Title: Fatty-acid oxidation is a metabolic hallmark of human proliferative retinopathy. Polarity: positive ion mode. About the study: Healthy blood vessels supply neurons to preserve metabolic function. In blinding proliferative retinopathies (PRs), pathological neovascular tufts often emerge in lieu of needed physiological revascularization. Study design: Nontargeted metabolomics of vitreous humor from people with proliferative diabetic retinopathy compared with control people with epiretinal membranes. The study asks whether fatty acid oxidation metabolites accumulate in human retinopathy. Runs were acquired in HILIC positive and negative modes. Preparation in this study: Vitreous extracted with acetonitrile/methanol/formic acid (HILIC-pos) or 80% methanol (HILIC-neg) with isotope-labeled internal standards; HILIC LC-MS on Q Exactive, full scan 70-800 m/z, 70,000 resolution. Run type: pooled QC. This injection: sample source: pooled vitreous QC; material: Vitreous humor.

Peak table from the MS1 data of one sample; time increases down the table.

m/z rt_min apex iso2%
213.075 9.26 5.1e5 7
393.195 9.26 2.0e5 -
235.057 9.26 1.5e5 -
254.092 9.26 1.4e5 -
175.383 9.26 1.3e5 -
349.041 9.26 1.1e5 -
281.053 9.27 2.6e5 -
127.098 9.27 1.0e5 -
300.098 9.28 9.0e4 -
144.982 9.30 1.0e6 -
114.091 9.30 6.7e5 -
276.101 9.30 1.2e5 -
217.155 9.31 3.5e5 -
157.170 9.31 1.7e5 -
83.060 9.31 5.2e5 -
144.099 9.31 3.0e5 -
214.084 9.31 1.0e5 -
212.103 9.32 1.2e6 -
114.091 9.32 7.1e5 -
132.102 9.32 5.1e5 -
70.065 9.33 2.6e5 -
84.960 9.34 9.7e5 -
112.087 9.34 1.6e5 -
332.229 9.35 1.6e5 -
217.050 9.35 1.1e5 -
309.179 9.36 1.4e6 -
287.197 9.36 1.6e5 -
133.097 9.37 1.4e6 -
166.084 9.37 1.0e6 -
177.061 9.37 3.1e5 -
239.032 9.37 1.5e5 -
307.019 9.37 1.2e5 -
182.058 9.38 2.3e5 -
144.100 9.38 6.9e5 -
144.106 9.39 2.6e5 -
250.178 9.41 1.3e5 -
110.071 9.42 2.4e5 -
141.114 9.43 2.7e5 -
129.102 9.44 4.5e5 -
175.115 9.44 9.0e4 -
191.077 9.44 1.2e6 -
141.001 9.44 1.0e6 -
217.107 9.44 7.6e5 -
115.087 9.44 7.0e5 -
70.065 9.44 3.5e5 -
155.079 9.44 1.6e5 -
214.084 9.45 1.0e5 -
114.091 9.46 7.9e5 -
148.110 9.46 2.6e5 -
253.047 9.46 2.1e5 -
207.051 9.46 1.6e5 -
130.089 9.46 1.4e5 -
132.091 9.46 1.1e5 -
175.115 9.46 8.7e4 -
129.102 9.47 1.5e6 -
158.118 9.47 1.4e6 -
189.135 9.47 9.2e5 -
359.164 9.47 2.9e5 -
353.147 9.47 2.0e5 -
521.235 9.47 1.5e5 -
226.086 9.47 1.5e5 -
101.107 9.47 1.2e5 -
527.252 9.47 1.2e5 -
347.138 9.47 9.1e4 -
231.065 9.48 4.0e5 -
331.165 9.48 2.5e5 -
499.253 9.48 1.3e5 -
192.080 9.48 1.2e5 -
132.077 9.49 1.1e5 -
477.271 9.49 1.0e5 -
226.116 9.50 1.5e5 -
194.033 9.51 1.3e5 -
204.134 9.51 1.2e5 -
110.071 9.51 1.6e6 -
72.081 9.51 6.7e5 -
89.107 9.51 9.2e4 -
189.135 9.52 8.5e5 -
200.041 9.52 3.3e5 -
214.085 9.52 1.2e5 -
215.139 9.52 1.1e5 -
157.074 9.52 1.0e5 -
118.065 9.54 7.6e5 -
214.084 9.54 1.1e5 -
240.029 9.54 9.4e4 -
214.118 9.55 1.4e5 -
236.101 9.55 9.5e4 -
217.107 9.57 6.8e5 -
166.086 9.58 4.2e5 -
167.013 9.59 1.6e6 -
144.982 9.60 8.3e5 -
114.091 9.62 7.8e5 -
191.139 9.62 1.9e5 -
176.122 9.63 1.3e5 -
214.084 9.66 1.2e5 -
152.947 9.67 1.2e5 -
100.076 9.76 4.3e5 -
126.103 9.77 2.7e5 -
204.154 9.78 7.5e5 -
217.107 9.78 6.7e5 -
126.103 9.79 4.4e5 -
130.086 9.79 7.2e5 -
162.132 9.79 2.7e5 -
205.092 9.79 1.3e5 -
183.111 9.80 1.2e5 -
204.147 9.80 1.2e5 -
166.086 9.84 1.7e5 -
144.982 9.85 9.5e5 -
214.084 9.85 1.1e5 -
214.084 9.87 1.2e5 -
178.086 9.89 2.9e5 -
166.086 9.90 1.6e5 -
217.107 9.92 6.9e5 -
226.952 9.92 1.2e5 -
144.982 9.93 9.2e5 -
265.112 9.93 3.8e5 5
84.960 9.94 4.9e5 -
122.071 9.94 1.7e5 -
214.085 9.99 1.1e5 -
188.176 10.00 9.3e5 -
167.013 10.06 1.2e6 -
220.935 10.09 1.5e5 -
149.023 10.13 7.7e5 -
217.107 10.13 7.0e5 -
241.155 10.14 3.5e5 -
144.982 10.15 8.5e5 -
288.922 10.18 2.1e5 -
90.977 10.20 1.4e5 -
217.107 10.29 7.2e5 -
162.113 10.31 1.1e6 -
118.065 10.31 7.3e5 -
217.107 10.40 7.0e5 -
252.134 10.40 1.0e5 -
214.084 10.41 1.1e5 -
236.080 10.42 6.1e5 8
154.134 10.43 4.5e5 4
216.085 10.45 7.5e5 -
104.107 10.47 1.5e6 -
170.092 10.47 9.2e5 -
192.074 10.48 9.5e4 -
118.065 10.50 7.2e5 -
113.107 10.50 3.1e5 -
296.066 10.50 2.7e5 7
114.091 10.53 7.3e5 -
84.960 10.53 4.4e5 -
104.107 10.54 1.1e6 -
214.085 10.54 1.0e5 -
216.085 10.57 6.6e5 -
217.107 10.60 7.0e5 -
141.001 10.67 1.1e6 -
217.107 10.67 7.8e5 -
214.084 10.67 1.2e5 -
114.091 10.73 7.6e5 -
164.930 10.73 8.8e4 -
159.149 10.76 1.2e5 -
260.197 10.77 9.4e4 -
144.982 10.81 7.9e5 -
84.960 10.81 4.5e5 -
149.023 10.86 7.7e5 -
217.107 10.86 7.1e5 -
118.065 10.86 7.0e5 -
214.084 10.90 1.2e5 -
125.986 10.92 1.6e6 -
182.985 10.95 5.9e5 -
246.181 10.95 1.9e5 -
214.084 10.98 1.2e5 -
125.986 11.00 1.5e6 -
118.065 11.00 7.1e5 -
167.013 11.01 8.5e5 -
144.982 11.02 7.5e5 -
205.155 11.02 7.9e5 -
149.023 11.02 7.1e5 -
217.107 11.02 6.9e5 -
182.985 11.02 6.1e5 -
182.985 11.06 6.4e5 -
74.096 11.10 1.5e5 -
167.013 11.13 8.2e5 -
144.982 11.13 7.4e5 -
83.060 11.13 3.7e5 -
100.076 11.15 4.3e5 -
125.986 11.15 1.5e6 -
214.084 11.15 1.2e5 -
141.001 11.16 1.0e6 -
84.960 11.16 4.0e5 -
217.107 11.19 7.0e5 -
217.107 11.22 6.9e5 -
114.091 11.29 7.3e5 -
217.107 11.29 6.9e5 -
129.102 11.29 3.1e5 -
118.065 11.31 7.2e5 -
125.986 11.34 1.5e6 -
214.085 11.36 9.6e4 -
149.023 11.39 7.5e5 -
217.107 11.40 7.8e5 -
114.091 11.40 7.6e5 -
130.086 11.40 2.4e5 -
214.084 11.43 1.2e5 -
182.985 11.44 7.4e5 -
214.084 11.47 1.3e5 -
118.065 11.50 7.2e5 -
217.107 11.50 7.1e5 -
182.985 11.51 8.1e5 -
125.986 11.54 1.4e6 -
217.107 11.58 7.6e5 -
141.001 11.63 1.1e6 -
217.107 11.63 7.1e5 -
179.128 11.69 1.7e5 -
214.084 11.70 1.3e5 -
217.107 11.70 6.5e5 -
141.000 11.82 1.1e6 -
217.107 11.83 7.6e5 -
184.073 11.85 1.8e5 -
125.986 11.87 1.4e6 -
214.084 11.88 1.2e5 -
217.107 11.94 7.0e5 -
125.986 11.95 1.4e6 -
167.013 11.97 7.4e5 -
182.985 11.97 9.8e5 -
125.986 11.98 1.4e6 -
214.085 12.00 1.1e5 -
149.023 12.01 8.2e5 -
114.091 12.01 7.8e5 -
173.081 12.01 1.1e5 -
141.000 12.06 1.0e6 -
118.065 12.08 7.2e5 -
214.085 12.10 1.1e5 -
144.982 12.11 7.3e5 -
167.013 12.12 7.5e5 -
214.084 12.16 1.4e5 -
125.986 12.18 1.3e6 -
217.107 12.25 7.7e5 -
141.000 12.26 1.1e6 -
84.960 12.26 3.9e5 -
214.084 12.27 1.3e5 -
125.986 12.30 1.3e6 -
83.060 12.31 3.1e5 -
217.107 12.32 8.0e5 -
195.102 12.37 1.7e5 -
141.000 12.42 1.1e6 -
214.085 12.44 1.1e5 -
141.000 12.46 1.1e6 -
125.986 12.52 1.3e6 -
141.959 12.52 1.1e6 -
217.107 12.52 7.8e5 -
114.091 12.52 7.3e5 -
214.084 12.54 1.3e5 -
141.959 12.57 1.2e6 -
214.084 12.59 1.3e5 -
141.000 12.64 1.1e6 -
144.982 12.66 6.9e5 -
217.107 12.69 7.5e5 -
114.091 12.69 7.5e5 -
125.986 12.72 1.3e6 -
141.001 12.72 1.1e6 -
214.084 12.79 1.5e5 -
217.107 12.81 7.4e5 -
173.081 12.81 1.2e5 -
141.959 12.86 1.3e6 -
141.001 12.86 1.1e6 -
125.986 12.88 1.3e6 -
141.959 12.90 1.4e6 -
118.065 12.90 7.7e5 -
214.084 12.90 1.3e5 -
84.960 12.91 4.0e5 -
182.985 12.92 1.4e6 -
125.986 12.93 1.3e6 -
173.081 12.98 8.8e4 -
100.076 13.03 3.8e5 -
141.959 13.06 1.4e6 -
217.107 13.06 7.3e5 -
141.001 13.07 1.1e6 -
141.959 13.13 1.4e6 -
214.084 13.14 1.6e5 -
125.986 13.18 1.2e6 -
214.085 13.21 1.2e5 -
114.091 13.22 7.2e5 -
217.107 13.22 7.2e5 -
144.982 13.25 6.9e5 -
141.001 13.27 1.1e6 -
100.076 13.32 4.1e5 -
214.084 13.33 1.2e5 -
214.085 13.40 1.0e5 -
141.959 13.45 1.6e6 -
125.986 13.46 1.2e6 -
125.986 13.49 1.1e6 -
214.084 13.53 1.5e5 -
141.000 13.54 1.1e6 -
118.065 13.55 7.4e5 -
217.107 13.59 7.3e5 -
214.084 13.64 1.3e5 -
84.960 13.70 3.6e5 -
114.091 13.73 7.3e5 -
214.084 13.73 1.4e5 -
141.001 13.74 1.2e6 -
125.986 13.75 1.2e6 -
173.081 13.78 1.1e5 -
217.107 13.82 7.7e5 -
144.982 13.82 7.5e5 -
214.084 13.82 1.2e5 -
163.133 13.84 4.9e5 -
109.101 13.84 9.2e4 -
100.076 13.85 3.9e5 -
125.986 13.90 1.2e6 -
125.986 13.94 1.2e6 -
217.107 13.96 7.6e5 -
214.084 13.96 1.6e5 -
83.060 13.98 2.9e5 -
84.960 14.00 3.7e5 -
113.964 14.03 3.7e5 -
195.102 14.03 2.0e5 -
173.081 14.03 1.1e5 -
141.001 14.05 1.2e6 -
125.986 14.07 1.2e6 -
100.076 14.07 4.0e5 -
113.964 14.09 3.6e5 -
144.982 14.10 7.2e5 -
214.085 14.12 1.3e5 -
144.982 14.13 7.3e5 -
217.107 14.15 6.6e5 -
141.001 14.16 1.0e6 -
114.091 14.16 7.3e5 -
125.986 14.20 1.2e6 -
141.000 14.24 1.3e6 -
149.023 14.24 7.8e5 -
217.107 14.24 7.7e5 -
216.085 14.25 8.9e5 -
118.065 14.25 7.4e5 -
173.081 14.35 1.0e5 -
217.107 14.37 6.9e5 -
114.091 14.40 7.3e5 -
217.107 14.43 7.5e5 -
141.000 14.45 1.2e6 -
214.084 14.49 1.3e5 -
125.986 14.54 1.2e6 -
173.081 14.54 1.0e5 -
125.986 14.58 1.1e6 -
214.084 14.60 1.4e5 -
100.076 14.61 3.9e5 -
141.000 14.62 1.1e6 -
141.000 14.68 1.0e6 -
214.084 14.70 1.5e5 -
173.081 14.76 9.7e4 -
141.001 14.77 1.2e6 -
214.084 14.77 1.3e5 -
113.964 14.83 4.1e5 -
141.000 14.89 1.0e6 -
100.076 14.89 3.9e5 -
144.982 14.90 7.6e5 -
125.986 14.91 1.2e6 -
118.065 14.92 7.4e5 -
217.107 14.92 7.0e5 -
214.094 14.92 1.7e5 -
214.084 14.92 1.4e5 -
125.986 14.96 1.2e6 -
114.091 14.96 6.9e5 -
173.081 14.98 9.5e4 -
217.107 14.98 7.2e5 -
125.986 15.05 1.2e6 -
214.084 15.09 1.5e5 -
125.986 15.10 1.2e6 -
141.001 15.12 1.1e6 -
144.982 15.12 7.8e5 -
118.065 15.12 7.3e5 -
217.107 15.12 7.2e5 -
217.107 15.19 7.1e5 -
113.964 15.19 4.2e5 -
141.001 15.20 1.1e6 -
159.969 15.20 4.1e5 -
149.023 15.22 7.4e5 -
214.084 15.22 1.3e5 -
154.990 15.23 1.6e5 -
173.081 15.29 1.1e5 -
125.986 15.30 1.2e6 -
141.000 15.30 1.1e6 -
217.107 15.30 7.1e5 -
100.076 15.30 4.1e5 -
84.960 15.30 3.7e5 -
214.085 15.32 1.3e5 -
217.107 15.35 7.0e5 -
167.013 15.39 6.1e5 -
113.964 15.44 4.0e5 -
214.084 15.47 1.3e5 -
141.001 15.48 1.1e6 -
214.084 15.50 1.5e5 -
141.000 15.51 1.1e6 -
125.986 15.55 1.2e6 -
144.982 15.55 7.9e5 -
217.107 15.55 7.1e5 -
84.960 15.60 3.4e5 -
118.065 15.60 7.1e5 -
214.085 15.60 1.4e5 -
125.986 15.63 1.2e6 -
217.107 15.74 7.3e5 -
214.084 15.80 1.3e5 -
141.000 15.80 1.0e6 -
144.982 15.80 7.7e5 -
125.986 15.81 1.2e6 -
173.081 15.84 1.0e5 -
214.085 15.87 1.3e5 -
100.076 15.88 3.8e5 -
141.000 15.89 1.1e6 -
113.964 15.89 4.2e5 -
118.065 15.93 7.2e5 -
125.986 15.96 1.1e6 -
128.951 15.96 1.5e5 -
113.964 16.00 4.2e5 -
